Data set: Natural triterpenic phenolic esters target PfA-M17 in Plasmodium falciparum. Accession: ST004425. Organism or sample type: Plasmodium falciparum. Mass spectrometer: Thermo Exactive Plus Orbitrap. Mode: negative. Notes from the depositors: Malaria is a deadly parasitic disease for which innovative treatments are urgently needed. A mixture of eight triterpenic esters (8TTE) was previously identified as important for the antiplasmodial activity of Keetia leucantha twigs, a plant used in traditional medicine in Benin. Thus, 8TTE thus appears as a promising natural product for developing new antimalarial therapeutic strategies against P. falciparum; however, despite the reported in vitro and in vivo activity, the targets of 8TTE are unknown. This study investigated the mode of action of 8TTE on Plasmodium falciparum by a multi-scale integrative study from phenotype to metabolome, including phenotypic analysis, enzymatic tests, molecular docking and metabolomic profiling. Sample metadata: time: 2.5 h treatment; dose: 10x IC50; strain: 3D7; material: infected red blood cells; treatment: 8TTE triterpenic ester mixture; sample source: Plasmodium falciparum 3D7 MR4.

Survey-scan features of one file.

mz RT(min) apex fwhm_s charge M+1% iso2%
652.454 19.63 5.7e5 7 - - -
523.375 19.63 4.7e5 14 - - -
429.297 19.64 3.7e6 6 1 21 -
593.417 19.64 3.5e6 5 1 37 -
581.417 19.64 2.7e6 8 1 31 -
384.239 19.64 1.7e6 14 1 22 -
389.245 19.64 1.4e6 6 1 28 -
403.260 19.64 1.4e6 7 1 31 -
347.234 19.64 1.2e6 15 - - -
604.470 19.64 1.1e6 7 1 33 -
464.301 19.64 1.1e6 4 - - -
522.391 19.64 9.8e5 4 - - -
341.197 19.64 8.0e5 8 - - -
631.480 19.64 6.6e5 3 - - -
678.542 19.64 6.2e5 6 - - -
334.202 19.64 6.0e5 21 - - -
508.375 19.64 5.4e5 3 - - -
515.370 19.64 5.2e5 6 - - -
372.275 19.65 4.1e6 5 1 20 -
382.260 19.65 3.7e6 9 1 20 -
293.187 19.65 1.6e6 6 - - -
510.391 19.65 1.4e6 3 - - -
316.168 19.65 1.2e6 6 - - -
507.344 19.65 5.6e5 8 - - -
357.192 19.65 5.2e5 5 - - -
577.422 19.66 9.4e5 5 - - -
606.449 19.66 8.6e5 8 - - -
331.224 19.66 6.2e5 7 - - -
589.422 19.66 5.2e5 6 - - -
370.259 19.67 5.0e6 5 1 19 -
330.184 19.67 3.9e6 6 1 19 35
521.359 19.67 1.5e6 6 1 31 -
424.307 19.67 9.2e5 6 - - -
704.558 19.67 9.2e5 4 1 37 -
343.227 19.67 6.8e5 4 - - -
567.474 19.67 5.0e5 4 - - -
318.184 19.68 5.2e6 6 1 18 32
329.244 19.68 3.8e6 6 1 19 -
509.359 19.68 1.5e6 7 1 38 -
386.255 19.68 1.4e6 12 1 27 -
276.160 19.68 1.2e6 6 - - -
473.218 19.68 1.2e6 6 1 28 -
692.558 19.68 7.7e5 6 - - -
350.281 19.68 6.1e5 6 - - -
283.204 19.68 5.2e5 9 - - -
575.407 19.68 5.1e5 8 - - -
595.506 19.68 4.4e6 5 1 37 -
607.506 19.68 4.0e6 5 1 37 -
389.318 19.68 9.5e5 5 - - -
373.226 19.68 8.0e5 3 - - -
477.333 19.68 7.4e5 3 - - -
398.274 19.68 7.3e5 7 - - -
662.584 19.68 6.9e5 4 - - -
593.526 19.69 1.9e6 4 1 46 -
664.563 19.69 1.1e6 4 1 35 -
611.537 19.69 1.0e6 4 1 35 -
510.228 19.69 6.5e5 4 - - -
696.590 19.69 5.8e5 5 - - -
675.601 19.69 4.7e5 3 - - -
278.176 19.70 4.5e6 4 1 18 -
252.160 19.70 4.4e6 6 1 15 -
432.331 19.70 3.5e6 6 1 21 -
626.547 19.70 2.6e6 5 1 36 -
597.522 19.70 2.3e6 4 1 40 -
431.334 19.70 1.6e6 6 1 23 44
439.354 19.70 1.6e6 7 1 25 -
290.176 19.70 1.4e6 5 - - -
402.339 19.70 1.3e6 5 - - -
283.191 19.70 1.3e6 4 - - -
357.312 19.70 1.1e6 4 - - -
636.531 19.70 1.1e6 5 1 46 -
625.516 19.70 1.1e6 6 1 34 -
408.309 19.70 8.9e5 6 - - -
362.282 19.70 8.9e5 8 - - -
485.432 19.70 8.1e5 4 - - -
585.521 19.70 7.4e5 3 - - -
661.600 19.70 6.8e5 4 - - -
337.213 19.70 6.6e5 7 - - -
576.511 19.70 6.4e5 3 - - -
680.595 19.70 6.3e5 6 - - -
649.553 19.70 5.8e5 4 - - -
636.568 19.70 5.8e5 3 - - -
640.527 19.70 4.9e5 6 - - -
386.328 19.71 1.2e6 5 - - -
720.662 19.71 1.2e6 4 1 54 -
555.474 19.71 1.1e6 6 1 35 -
403.273 19.71 7.6e5 4 - - -
553.459 19.71 6.4e5 6 - - -
573.485 19.71 6.2e5 5 - - -
678.579 19.71 5.3e5 6 - - -
642.543 19.71 5.0e5 4 - - -
627.532 19.72 1.1e6 4 1 40 -
374.274 19.72 4.8e5 9 - - -
339.229 19.73 2.4e6 7 1 20 -
349.226 19.73 1.3e6 5 - - -
326.317 19.73 1.2e6 4 - - -
480.344 19.73 1.1e6 9 - - -
306.207 19.73 9.9e5 6 - - -
640.564 19.73 9.0e5 4 1 41 -
577.495 19.73 7.3e5 3 - - -
